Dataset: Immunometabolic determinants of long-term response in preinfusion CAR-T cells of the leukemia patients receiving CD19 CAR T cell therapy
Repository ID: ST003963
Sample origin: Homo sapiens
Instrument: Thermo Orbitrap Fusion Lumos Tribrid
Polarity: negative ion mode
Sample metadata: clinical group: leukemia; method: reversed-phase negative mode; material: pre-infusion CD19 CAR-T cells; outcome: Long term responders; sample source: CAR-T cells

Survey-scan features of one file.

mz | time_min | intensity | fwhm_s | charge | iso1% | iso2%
289.0098 | 7.87 | 2.1e5 | 42 | - | - | -
425.0241 | 7.87 | 2.0e5 | 64 | - | - | -
433.0488 | 7.87 | 1.8e5 | 40 | - | - | -
306.9829 | 7.87 | 1.6e5 | 27 | - | - | -
366.9840 | 7.87 | 1.4e5 | 43 | - | - | -
351.0260 | 7.87 | 1.2e5 | 44 | - | - | -
371.0326 | 7.87 | 1.1e5 | 39 | - | - | -
591.0493 | 7.87 | 6.8e4 | 5 | - | - | -
323.0327 | 7.87 | 6.3e4 | 24 | - | - | -
132.9237 | 7.87 | 5.5e4 | 8 | - | - | -
365.0050 | 7.88 | 3.2e5 | 46 | - | - | -
298.9944 | 7.88 | 3.1e5 | 13 | - | - | -
324.9925 | 7.88 | 2.7e5 | 69 | - | - | -
399.0267 | 7.88 | 2.7e5 | 41 | - | - | -
263.0121 | 7.88 | 1.7e5 | 43 | - | - | -
329.0235 | 7.88 | 1.0e5 | 55 | - | - | -
344.9801 | 7.88 | 9.6e4 | 13 | - | - | -
353.0049 | 7.89 | 3.6e5 | 52 | - | - | -
371.0150 | 7.89 | 3.4e5 | 61 | - | - | -
383.0152 | 7.89 | 3.3e5 | 67 | - | - | -
368.9994 | 7.89 | 3.3e5 | 63 | - | - | -
421.0121 | 7.89 | 3.2e5 | 68 | - | - | -
309.1715 | 7.89 | 2.8e5 | 3 | - | - | -
315.0080 | 7.89 | 2.5e5 | 52 | - | - | -
401.0425 | 7.89 | 2.0e5 | 42 | - | - | -
301.0100 | 7.89 | 1.9e5 | 51 | - | - | -
413.0426 | 7.89 | 1.5e5 | 43 | - | - | -
537.0395 | 7.89 | 8.2e4 | 35 | - | - | -
549.0201 | 7.89 | 7.8e4 | 13 | - | - | -
423.0465 | 7.89 | 7.1e4 | 29 | - | - | -
571.0235 | 7.89 | 5.9e4 | 3 | - | - | -
317.0040 | 7.90 | 3.6e5 | 46 | - | - | -
415.0216 | 7.90 | 3.2e5 | 55 | - | - | -
350.9894 | 7.90 | 3.2e5 | 41 | - | - | -
406.9963 | 7.90 | 2.9e5 | 53 | - | - | -
232.9848 | 7.90 | 2.2e5 | 39 | - | - | -
271.0011 | 7.90 | 1.6e5 | 84 | - | - | -
331.0200 | 7.90 | 1.4e5 | 36 | - | - | -
545.0070 | 7.90 | 7.2e4 | 9 | - | - | -
385.0113 | 7.91 | 3.5e5 | 47 | - | - | -
344.9986 | 7.91 | 2.9e5 | 52 | - | - | -
443.0149 | 7.91 | 2.8e5 | 57 | - | - | -
429.0373 | 7.91 | 2.0e5 | 45 | - | - | -
330.9830 | 7.91 | 1.9e5 | 32 | - | - | -
270.9818 | 7.91 | 1.5e5 | 52 | - | - | -
325.0290 | 7.91 | 1.1e5 | 48 | - | - | -
415.0586 | 7.91 | 1.1e5 | 26 | - | - | -
308.9801 | 7.91 | 7.6e4 | 31 | - | - | -
357.0358 | 7.91 | 6.7e4 | 13 | - | - | -
302.9882 | 7.92 | 3.7e5 | 38 | - | - | -
334.9950 | 7.92 | 3.5e5 | 50 | - | - | -
377.0050 | 7.92 | 3.4e5 | 49 | - | - | -
307.0014 | 7.92 | 3.3e5 | 85 | - | - | -
312.9922 | 7.92 | 2.8e5 | 48 | - | - | -
349.0109 | 7.92 | 2.4e5 | 60 | - | - | -
327.0078 | 7.92 | 2.3e5 | 49 | - | - | -
359.0144 | 7.92 | 2.2e5 | 47 | - | - | -
292.9859 | 7.92 | 1.7e5 | 55 | - | - | -
385.0306 | 7.92 | 1.6e5 | 62 | - | - | -
327.0255 | 7.92 | 1.5e5 | 32 | - | - | -
258.0526 | 7.92 | 1.1e5 | 3 | - | - | -
445.0493 | 7.92 | 9.3e4 | 35 | - | - | -
283.1922 | 7.92 | 9.1e4 | 9 | - | - | -
391.0403 | 7.92 | 8.7e4 | 27 | - | - | -
345.0359 | 7.92 | 7.4e4 | 26 | - | - | -
375.0077 | 7.93 | 3.5e5 | 40 | - | - | -
397.0113 | 7.93 | 3.5e5 | 45 | - | - | -
370.9955 | 7.93 | 3.5e5 | 38 | - | - | -
286.9937 | 7.93 | 2.3e5 | 48 | - | - | -
321.0174 | 7.93 | 2.2e5 | 80 | - | - | -
409.0306 | 7.93 | 1.6e5 | 44 | - | - | -
443.0533 | 7.93 | 1.1e5 | 27 | - | - | -
389.0237 | 7.94 | 1.7e5 | 44 | - | - | -
334.9777 | 7.94 | 1.7e5 | 22 | - | - | -
471.0468 | 7.94 | 9.0e4 | 49 | - | - | -
573.0207 | 7.94 | 8.0e4 | 21 | - | - | -
525.0012 | 7.94 | 7.0e4 | 12 | - | - | -
266.9873 | 7.95 | 1.8e5 | 38 | - | - | -
405.0364 | 7.95 | 9.6e4 | 24 | - | - | -
431.0528 | 7.95 | 8.1e4 | 29 | - | - | -
449.0435 | 7.96 | 1.4e5 | 49 | - | - | -
129.9367 | 7.96 | 5.9e4 | 12 | - | - | -
202.1121 | 7.98 | 2.3e5 | 13 | - | - | -
343.0200 | 7.98 | 2.2e5 | 57 | - | - | -
383.0323 | 7.98 | 1.4e5 | 40 | - | - | -
122.0250 | 7.98 | 7.5e4 | 17 | - | - | -
477.0560 | 7.98 | 6.9e4 | 8 | - | - | -
363.0081 | 7.99 | 2.6e5 | 65 | - | - | -
377.0238 | 8.00 | 1.8e5 | 60 | - | - | -
447.0651 | 8.00 | 8.9e4 | 20 | - | - | -
382.9958 | 8.03 | 3.2e5 | 52 | - | - | -
473.2837 | 8.03 | 2.4e5 | 36 | 1 | 36 | -
415.0393 | 8.03 | 1.1e5 | 42 | - | - | -
359.0330 | 8.03 | 8.5e4 | 48 | - | - | -
404.9812 | 8.03 | 7.2e4 | 8 | - | - | -
336.9736 | 8.04 | 8.9e4 | 13 | - | - | -
426.9845 | 8.05 | 7.3e4 | 3 | - | - | -
345.0165 | 8.06 | 2.2e5 | 50 | - | - | -
313.2392 | 8.06 | 1.7e5 | 5 | - | - | -
455.0532 | 8.06 | 6.1e4 | 7 | - | - | -
421.0301 | 8.07 | 1.7e5 | 39 | - | - | -
461.0441 | 8.07 | 1.5e5 | 45 | - | - | -
417.0370 | 8.07 | 1.4e5 | 50 | - | - | -
541.0519 | 8.07 | 8.7e4 | 47 | - | - | -
513.0565 | 8.07 | 8.6e4 | 11 | - | - | -
406.0210 | 8.07 | 6.3e4 | 3 | - | - | -
202.0473 | 8.08 | 3.3e5 | 6 | - | - | -
475.0213 | 8.08 | 2.8e5 | 54 | - | - | -
331.0016 | 8.08 | 2.4e5 | 63 | - | - | -
271.1921 | 8.08 | 2.2e5 | 3 | - | - | -
313.0098 | 8.08 | 2.2e5 | 50 | - | - | -
565.0321 | 8.08 | 7.4e4 | 11 | - | - | -
381.0171 | 8.09 | 2.5e5 | 51 | - | - | -
423.0271 | 8.09 | 1.4e5 | 45 | - | - | -
403.0388 | 8.09 | 9.9e4 | 32 | - | - | -
526.9974 | 8.09 | 7.0e4 | 3 | - | - | -
332.9790 | 8.09 | 6.8e4 | 6 | - | - | -
438.0272 | 8.09 | 6.6e4 | 3 | - | - | -
401.0056 | 8.10 | 3.6e5 | 68 | - | - | -
329.0042 | 8.10 | 3.0e5 | 66 | - | - | -
285.2077 | 8.10 | 2.9e5 | 4 | - | - | -
369.0167 | 8.10 | 2.1e5 | 46 | - | - | -
400.9866 | 8.10 | 1.8e5 | 48 | - | - | -
808.2864 | 8.10 | 1.5e5 | 15 | - | - | -
443.0337 | 8.10 | 1.5e5 | 46 | - | - | -
378.9841 | 8.10 | 1.2e5 | 53 | - | - | -
591.0497 | 8.10 | 8.1e4 | 10 | - | - | -
154.9929 | 8.10 | 6.8e4 | 8 | - | - | -
447.0279 | 8.11 | 3.0e5 | 54 | - | - | -
439.0026 | 8.11 | 2.9e5 | 54 | - | - | -
409.0115 | 8.11 | 2.8e5 | 46 | - | - | -
293.1764 | 8.11 | 2.1e5 | 3 | - | - | -
362.9895 | 8.11 | 2.1e5 | 46 | - | - | -
431.0332 | 8.11 | 2.0e5 | 49 | - | - | -
391.0207 | 8.11 | 1.8e5 | 51 | - | - | -
202.1151 | 8.11 | 1.7e5 | 4 | - | - | -
363.0261 | 8.11 | 1.5e5 | 46 | - | - | -
465.0556 | 8.11 | 1.5e5 | 44 | - | - | -
581.0259 | 8.11 | 1.0e5 | 4 | - | - | -
255.0266 | 8.11 | 7.9e4 | 9 | - | - | -
461.0246 | 8.12 | 2.3e5 | 50 | - | - | -
392.9809 | 8.13 | 1.7e5 | 9 | - | - | -
527.0351 | 8.13 | 1.6e5 | 72 | - | - | -
493.0504 | 8.13 | 1.2e5 | 43 | - | - | -
477.0553 | 8.13 | 9.3e4 | 25 | - | - | -
129.9367 | 8.13 | 6.4e4 | 6 | - | - | -
399.0081 | 8.14 | 3.5e5 | 59 | - | - | -
301.1664 | 8.14 | 1.0e5 | 4 | - | - | -
401.0231 | 8.15 | 2.6e5 | 35 | - | - | -
420.9931 | 8.15 | 2.4e5 | 40 | - | - | -
375.0261 | 8.15 | 1.7e5 | 45 | - | - | -
380.9804 | 8.15 | 1.2e5 | 29 | - | - | -
414.9848 | 8.15 | 9.4e4 | 11 | - | - | -
435.0455 | 8.15 | 8.4e4 | 24 | - | - | -
475.0592 | 8.15 | 7.4e4 | 10 | - | - | -
345.0355 | 8.15 | 6.8e4 | 5 | - | - | -
462.9848 | 8.15 | 6.5e4 | 6 | - | - | -
394.9958 | 8.16 | 3.1e5 | 43 | - | - | -
549.0006 | 8.16 | 7.3e4 | 9 | - | - | -
387.0079 | 8.16 | 2.6e5 | 53 | - | - | -
525.0563 | 8.16 | 1.3e5 | 38 | - | - | -
202.1425 | 8.16 | 9.8e4 | 8 | - | - | -
199.0223 | 8.16 | 9.2e4 | 6 | - | - | -
116.9960 | 8.16 | 8.8e4 | 4 | - | - | -
537.0579 | 8.16 | 6.8e4 | 3 | - | - | -
459.0276 | 8.17 | 2.0e5 | 50 | - | - | -
389.0057 | 8.18 | 3.3e5 | 75 | - | - | -
429.0178 | 8.18 | 2.8e5 | 53 | - | - | -
403.0212 | 8.18 | 2.5e5 | 66 | - | - | -
427.0213 | 8.18 | 2.4e5 | 46 | - | - | -
463.0027 | 8.18 | 2.3e5 | 62 | - | - | -
311.1869 | 8.18 | 2.2e5 | 3 | - | - | -
352.9861 | 8.18 | 2.0e5 | 50 | - | - | -
356.9801 | 8.18 | 1.9e5 | 21 | - | - | -
202.1224 | 8.18 | 1.7e5 | 14 | - | - | -
487.0406 | 8.18 | 1.0e5 | 42 | - | - | -
547.0412 | 8.18 | 1.0e5 | 3 | - | - | -
535.0411 | 8.18 | 7.5e4 | 3 | - | - | -
431.0520 | 8.18 | 7.4e4 | 7 | - | - | -
509.0623 | 8.18 | 5.9e4 | 5 | - | - | -
451.0026 | 8.19 | 3.6e5 | 69 | - | - | -
413.0056 | 8.19 | 3.4e5 | 54 | - | - | -
451.0398 | 8.19 | 3.2e5 | 43 | - | - | -
419.0142 | 8.19 | 3.1e5 | 40 | - | - | -
380.9991 | 8.19 | 3.0e5 | 51 | - | - | -
425.0055 | 8.19 | 2.8e5 | 45 | - | - | -
395.0146 | 8.19 | 2.8e5 | 62 | - | - | -
407.0146 | 8.19 | 2.6e5 | 46 | - | - | -
441.0182 | 8.19 | 2.5e5 | 45 | - | - | -
360.9926 | 8.19 | 2.5e5 | 40 | - | - | -
384.9930 | 8.19 | 2.5e5 | 58 | - | - | -
435.0275 | 8.19 | 2.4e5 | 58 | - | - | -
386.9902 | 8.19 | 2.3e5 | 59 | - | - | -
442.9962 | 8.19 | 2.1e5 | 59 | - | - | -
424.9871 | 8.19 | 1.9e5 | 26 | - | - | -
553.0126 | 8.19 | 1.7e5 | 30 | - | - | -
448.9871 | 8.19 | 1.6e5 | 50 | - | - | -
128.0356 | 8.19 | 1.4e5 | 232 | - | - | -
475.0399 | 8.19 | 1.4e5 | 36 | - | - | -
465.0367 | 8.19 | 1.3e5 | 46 | - | - | -
